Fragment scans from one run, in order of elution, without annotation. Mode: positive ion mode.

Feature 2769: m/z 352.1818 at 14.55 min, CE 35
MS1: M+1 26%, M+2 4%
pic 74.0970 intensité 100 | pic 201.0461 intensité 6 | pic 219.0567 intensité 22 | pic 279.0928 intensité 56

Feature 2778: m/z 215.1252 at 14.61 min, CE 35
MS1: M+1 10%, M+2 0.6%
pic 55.0236 intensité 2 | pic 73.9189 intensité 2 | pic 93.9800 intensité 3 | pic 118.0532 intensité 3 | pic 132.8992 intensité 3 | pic 196.1332 intensité 4 | pic 213.1150 intensité 3 | pic 215.1251 intensité 100

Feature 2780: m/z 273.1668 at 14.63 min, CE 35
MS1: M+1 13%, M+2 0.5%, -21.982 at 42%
pic 59.9224 intensité 2 | pic 73.9719 intensité 2 | pic 91.8616 intensité 5 | pic 91.8641 intensité 3 | pic 103.8493 intensité 2 | pic 107.9367 intensité 2 | pic 141.9723 intensité 2 | pic 205.2311 intensité 3 | pic 247.8951 intensité 3 | pic 248.1472 intensité 3 | pic 248.2605 intensité 3 | pic 273.1667 intensité 100

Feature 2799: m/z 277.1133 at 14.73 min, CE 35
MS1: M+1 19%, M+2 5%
pic 54.9579 intensité 1 | pic 94.0857 intensité 1 | pic 199.0307 intensité 1 | pic 211.8741 intensité 1 | pic 217.0409 intensité 4 | pic 246.9553 intensité 1 | pic 277.1136 intensité 100

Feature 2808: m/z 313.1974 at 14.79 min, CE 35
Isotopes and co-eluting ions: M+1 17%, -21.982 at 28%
pic 271.1511 intensité 2 | pic 313.1978 intensité 100

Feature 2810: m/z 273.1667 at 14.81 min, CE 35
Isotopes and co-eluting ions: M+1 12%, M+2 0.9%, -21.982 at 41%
pic 273.1356 intensité 1 | pic 273.1667 intensité 100 | pic 273.1975 intensité 1

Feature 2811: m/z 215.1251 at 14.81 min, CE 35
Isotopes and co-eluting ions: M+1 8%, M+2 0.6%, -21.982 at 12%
pic 56.9810 intensité 2 | pic 62.0450 intensité 4 | pic 65.9909 intensité 2 | pic 80.9253 intensité 3 | pic 100.1207 intensité 2 | pic 129.9787 intensité 3 | pic 139.0594 intensité 3 | pic 148.1158 intensité 2 | pic 175.1701 intensité 3 | pic 179.2046 intensité 2 | pic 196.7778 intensité 3 | pic 198.7757 intensité 3 | pic 215.1250 intensité 100

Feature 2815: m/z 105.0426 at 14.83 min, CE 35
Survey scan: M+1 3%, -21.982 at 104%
pic 76.9198 intensité 74 | pic 80.9708 intensité 95 | pic 81.0411 intensité 100 | pic 99.8811 intensité 93

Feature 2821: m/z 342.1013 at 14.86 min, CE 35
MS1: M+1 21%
pic 87.0444 intensité 4 | pic 91.8612 intensité 4 | pic 91.8637 intensité 6 | pic 94.0137 intensité 3 | pic 110.1398 intensité 3 | pic 158.9662 intensité 3 | pic 183.0173 intensité 3 | pic 214.9833 intensité 3 | pic 288.6826 intensité 3 | pic 301.0746 intensité 100 | pic 308.8652 intensité 3 | pic 312.7446 intensité 3 | pic 321.7023 intensité 3 | pic 322.6738 intensité 3 | pic 324.9132 intensité 4 | pic 342.1015 intensité 32

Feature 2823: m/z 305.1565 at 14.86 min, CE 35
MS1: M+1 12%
pic 53.9579 intensité 8 | pic 56.9366 intensité 8 | pic 58.0658 intensité 8 | pic 61.9110 intensité 9 | pic 61.9287 intensité 7 | pic 72.0759 intensité 9 | pic 78.9570 intensité 7 | pic 79.9229 intensité 8 | pic 81.0370 intensité 11 | pic 91.0546 intensité 42 | pic 91.8639 intensité 24 | pic 92.0195 intensité 8 | pic 119.0758 intensité 9 | pic 130.9403 intensité 8 | pic 135.0320 intensité 9 | pic 139.9573 intensité 8 | pic 159.0189 intensité 9 | pic 172.2073 intensité 9 | pic 197.1039 intensité 9 | pic 247.7725 intensité 11 | pic 302.1120 intensité 10 | pic 305.1569 intensité 100

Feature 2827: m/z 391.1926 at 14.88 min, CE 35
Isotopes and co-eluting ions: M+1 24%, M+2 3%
pic 111.0918 intensité 5 | pic 113.1075 intensité 100

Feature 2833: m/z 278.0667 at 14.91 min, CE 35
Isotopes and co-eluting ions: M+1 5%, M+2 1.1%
pic 53.0393 intensité 8 | pic 54.9607 intensité 5 | pic 61.9030 intensité 5 | pic 88.1190 intensité 5 | pic 118.1427 intensité 7 | pic 154.0777 intensité 41 | pic 157.8447 intensité 6 | pic 181.0985 intensité 6 | pic 184.0338 intensité 13 | pic 185.0417 intensité 21 | pic 186.0499 intensité 33 | pic 196.1533 intensité 7 | pic 247.8634 intensité 7 | pic 248.2896 intensité 6 | pic 261.0716 intensité 6 | pic 262.7067 intensité 5 | pic 278.0667 intensité 100

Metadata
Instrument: Thermo Q Exactive Orbitrap
Run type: blank
Project: Metabolomic analysis of Axon Regeneration in Xenopus laevis Retina
Accession: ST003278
